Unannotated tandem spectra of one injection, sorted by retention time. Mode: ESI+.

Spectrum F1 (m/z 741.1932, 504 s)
91.051:15 149.042:31 167.052:62 225.039:36 226.044:18 239.095:27 281.051:14 299.061:100 300.057:16 301.057:18 355.071:19 359.028:25 360.025:16 415.036:13

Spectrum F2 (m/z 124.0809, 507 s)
106.065:12 124.081:100

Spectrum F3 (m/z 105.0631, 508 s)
79.048:25 93.940:5 105.063:100

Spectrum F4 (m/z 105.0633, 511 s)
79.048:10 105.063:100

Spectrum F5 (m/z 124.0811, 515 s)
106.069:22 107.056:14 124.082:100

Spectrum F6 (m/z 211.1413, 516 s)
86.089:12 87.091:4 97.096:3 98.050:10 114.084:8 119.036:6 140.053:9 169.073:4 183.147:11 211.143:100

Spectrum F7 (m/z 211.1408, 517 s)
86.087:23 98.052:15 99.058:6 110.020:5 131.081:6 135.107:4 183.132:10 183.157:7 211.139:100

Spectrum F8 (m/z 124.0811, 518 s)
84.038:13 106.065:7 107.056:3 124.081:100

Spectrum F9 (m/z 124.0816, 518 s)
80.037:5 106.066:13 116.967:4 124.081:100

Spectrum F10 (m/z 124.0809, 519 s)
106.020:4 106.067:15 124.082:100

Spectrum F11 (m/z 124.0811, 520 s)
80.036:7 81.035:7 83.052:9 106.064:15 108.002:7 124.081:100

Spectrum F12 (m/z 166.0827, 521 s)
79.047:6 107.041:21 120.073:100 124.082:12 148.083:6 149.049:10 166.082:47

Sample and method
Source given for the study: Homo sapiens
Acquired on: maXis
Setting: aerobic
Medium: tryptic soy broth
Extract: SPE, 100% methanol elution
Material: culture supernatant
Strain: Eubacterium infirmum F0142
Method: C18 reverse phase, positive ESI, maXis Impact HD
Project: HMP cultures full set
